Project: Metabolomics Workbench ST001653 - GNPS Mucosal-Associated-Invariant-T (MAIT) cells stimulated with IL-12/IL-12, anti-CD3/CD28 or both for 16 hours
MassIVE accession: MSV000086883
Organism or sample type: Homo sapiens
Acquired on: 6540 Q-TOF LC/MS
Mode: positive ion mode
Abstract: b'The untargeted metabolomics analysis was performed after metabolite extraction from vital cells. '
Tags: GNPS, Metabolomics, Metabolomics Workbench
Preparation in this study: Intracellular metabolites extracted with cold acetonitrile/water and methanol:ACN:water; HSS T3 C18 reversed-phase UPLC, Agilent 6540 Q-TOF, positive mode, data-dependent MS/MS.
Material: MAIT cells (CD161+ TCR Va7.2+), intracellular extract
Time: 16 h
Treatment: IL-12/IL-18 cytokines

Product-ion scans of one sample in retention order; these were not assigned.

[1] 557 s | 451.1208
# peak_mz  int
74.0606  0.085
100.1130  0.102
136.0605  0.068
162.0184  0.074
165.0233  0.068
327.1465  0.103
331.1750  0.089
340.0140  0.117
354.9791  0.102
356.1635  0.071
362.9800  0.107
363.1397  0.066
364.1396  0.121
451.1203  1.000

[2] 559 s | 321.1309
# peak_mz  int
81.0680  0.262
100.9905  0.189
123.0768  0.109
123.1176  0.191
145.0146  0.122
186.9093  0.218
189.0418  0.379
193.1370  0.250
233.0681  1.000
253.8611  0.364
260.1090  0.116
277.0951  0.277
278.2558  0.109
303.1380  0.444

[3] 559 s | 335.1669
# peak_mz  int
90.9763  0.798
91.0218  0.056
155.1177  0.125
160.9893  0.535
186.8599  0.793
270.8660  0.156
296.8394  0.316
303.1411  1.000
303.8064  0.081
335.1646  0.242

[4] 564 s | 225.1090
# peak_mz  int
90.9755  0.651
94.9732  0.428
97.0238  0.091
98.9745  1.000
113.9626  0.477
130.0667  0.111
137.8656  0.128
142.9765  0.294
143.9315  0.384
183.7781  0.079
193.0255  0.131
197.2306  0.120
207.0934  0.128
225.1067  0.812

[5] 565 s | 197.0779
# peak_mz  int
67.9463  0.445
72.9362  1.000
84.9596  0.508
92.0510  0.867
96.9608  0.504
98.0967  0.268
108.9955  0.556
118.0839  0.571
134.8849  0.391
135.8693  0.500
140.0694  0.293
142.1559  0.299
150.9874  0.199
154.0586  0.180

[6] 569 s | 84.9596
# peak_mz  int
70.9412  1.000
70.9699  0.057

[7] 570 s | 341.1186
# peak_mz  int
131.0089  0.516
193.0462  0.469
213.1113  0.436
214.8409  0.217
234.0424  0.259
239.0816  0.145
252.1192  0.409
278.8536  0.260
279.0241  0.778
279.1163  0.284
288.8241  0.190
312.0013  0.141
323.1254  0.434
341.1180  1.000

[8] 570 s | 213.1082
# peak_mz  int
84.9579  0.561
85.9455  0.347
96.9342  1.000
96.9595  0.085
101.9406  1.000
101.9752  0.072
109.0620  0.663
112.1013  0.173
123.1140  0.680
135.0775  0.143
157.0409  0.415
174.9676  0.604

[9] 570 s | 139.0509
# peak_mz  int
68.9428  0.746
70.9561  0.564
82.9342  0.100
93.0422  0.211
94.9657  0.469
95.0584  0.381
97.9675  0.652
99.9348  0.232
100.0912  0.221
100.8923  0.530
100.9315  1.000
100.9806  0.082
121.0382  0.116
139.0505  0.346

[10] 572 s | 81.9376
# peak_mz  int
60.0048  0.483
67.8425  1.000
74.6534  0.215
81.9352  0.945

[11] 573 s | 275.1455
# peak_mz  int
84.9635  0.041
132.0996  0.837
132.1501  0.046
148.0942  0.283
149.9169  0.403
171.0289  0.535
172.8588  0.503
172.9025  0.041
185.1152  0.128
194.9057  0.733
258.8961  1.000
258.9409  0.113
275.1452  0.392

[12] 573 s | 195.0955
# peak_mz  int
76.9798  0.188
83.0140  1.000
83.0467  0.058
109.9573  0.959
110.9730  0.765
110.9970  0.072
154.9775  0.949

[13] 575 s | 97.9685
# peak_mz  int
61.1233  0.123
68.5319  0.065
72.1102  0.089
76.3158  0.098
76.7667  0.124
80.9726  1.000
81.0179  0.053

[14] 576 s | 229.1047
# peak_mz  int
73.9905  0.090
74.0953  0.121
84.9575  0.323
112.8979  0.521
113.0595  0.839
113.0925  0.077
115.0053  1.000
116.0662  0.153
131.0265  0.640
131.0603  0.076
149.9923  0.078
182.9355  0.547
183.8869  0.127
212.9507  0.474

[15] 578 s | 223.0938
# peak_mz  int
64.9804  0.134
69.0319  0.595
90.9771  1.000
91.0426  0.802
91.0620  0.138
111.0096  0.448
133.9066  0.929
137.9661  0.459
138.9642  0.435
140.1709  0.222
149.0190  0.632
161.0265  0.744
165.0118  0.140
166.0429  0.748

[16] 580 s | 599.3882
# peak_mz  int
116.0682  0.070
123.1133  0.113
184.1694  0.155
216.1191  0.315
249.0309  0.037
298.1977  0.149
423.8450  0.052
486.7728  0.020
499.2987  0.054
503.8699  0.037
504.1629  0.036
531.0024  0.036
544.3322  0.016
599.3880  1.000

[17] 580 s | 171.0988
# peak_mz  int
60.9852  0.770
61.0071  0.063
69.0327  0.389
89.9384  0.249
98.9361  0.096
100.9323  1.000
122.9679  0.769
123.9660  0.337
138.9651  0.542

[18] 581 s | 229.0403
# peak_mz  int
74.0599  0.380
84.9636  0.406
100.9453  0.324
141.1255  0.167
156.8892  0.243
159.0181  0.160
169.0415  0.923
169.1017  0.046
172.9319  0.414
181.8598  1.000
181.9101  0.085
182.9354  0.364
186.0408  0.557
198.0825  0.258

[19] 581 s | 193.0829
# peak_mz  int
82.9773  0.469
93.0580  0.595
103.0145  0.141
104.9593  0.485
108.9717  0.281
109.0817  0.579
109.1375  0.045
110.0694  0.846
111.0396  0.080
114.9940  0.517
122.9679  1.000
138.0636  0.233
147.0426  0.512
181.2171  0.130

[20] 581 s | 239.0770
# peak_mz  int
74.9307  0.107
81.0680  0.657
93.0552  1.000
93.0992  0.077
111.0052  0.758
111.0362  0.066
115.0525  0.755
115.0960  0.071
125.9060  0.559
131.9940  0.252
135.0803  0.601
140.1266  0.061
158.8866  0.248
223.2581  0.136

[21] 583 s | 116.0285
# peak_mz  int
60.9851  0.564
72.0796  1.000
75.0006  0.297
75.0255  0.342
88.0116  0.490

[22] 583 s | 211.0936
# peak_mz  int
68.1010  0.105
84.9618  0.580
85.1157  0.109
94.0707  0.591
111.0442  1.000
122.9674  0.400
123.8873  0.119
142.0055  0.582
152.9775  0.647
153.0109  0.066
167.8887  0.157
186.0969  0.110
194.0941  0.568
194.1199  0.096

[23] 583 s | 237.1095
# peak_mz  int
67.0542  0.483
84.9613  0.583
117.0677  0.770
120.0454  0.461
120.0667  0.115
131.8907  0.431
155.0151  0.331
181.0124  0.329
198.9340  0.170
205.0366  0.102
213.0978  0.196
222.1053  1.000
222.1422  0.112
237.1105  0.507

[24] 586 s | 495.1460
# peak_mz  int
162.0550  0.082
239.0580  0.182
292.0177  0.077
344.3321  0.049
375.1966  0.071
376.2010  0.064
376.7470  0.028
382.9496  0.255
408.3763  0.041
414.0951  0.031
432.9817  0.085
437.0405  0.159
464.5082  0.058
495.1472  1.000

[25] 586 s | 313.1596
# peak_mz  int
84.0790  0.626
86.0583  0.915
89.0605  0.569
94.9749  0.380
102.0903  1.000
113.9652  0.333
142.9998  0.368
151.0556  0.565
154.0378  0.791
189.9911  0.880
214.8570  0.634
233.9801  0.685
269.1259  0.482
313.1632  0.734

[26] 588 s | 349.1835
# peak_mz  int
67.0528  0.039
84.0809  0.126
88.0378  0.061
102.0891  0.066
156.9828  0.045
158.0987  0.057
179.9886  0.070
199.2353  0.039
210.8756  0.039
228.1397  0.027
304.9828  0.069
309.0574  0.109
342.7647  0.030
349.1821  1.000

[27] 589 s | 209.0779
# peak_mz  int
83.0605  0.168
120.9517  0.574
120.9898  0.042
122.9650  0.094
128.9861  1.000
130.8863  0.792
130.9339  0.045
145.0594  0.588

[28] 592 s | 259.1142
# peak_mz  int
84.0795  0.874
88.0756  0.257
109.0618  0.336
123.1149  1.000
145.0443  0.044
145.0883  0.222
154.0196  0.089
156.1345  0.145
156.1556  0.056
158.0784  0.162
200.1354  0.253
217.1015  0.283
218.1116  0.247
259.1154  0.246

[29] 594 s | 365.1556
# peak_mz  int
98.0593  0.216
119.0474  0.146
145.0161  0.291
189.0439  0.394
202.1070  0.108
203.0545  0.306
225.9372  0.438
233.0679  0.371
233.9149  0.111
259.0873  0.334
277.0911  0.228
278.0997  0.261
348.1352  0.155
365.1548  1.000

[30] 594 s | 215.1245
# peak_mz  int
69.0687  0.352
99.0435  0.706
102.0881  0.431
119.0719  0.659
119.1029  0.101
123.9195  0.075
132.9020  0.515
137.8292  0.064
137.9621  0.696
141.8441  0.156
180.1033  0.518
181.0805  0.108
198.0852  0.197
215.1215  1.000
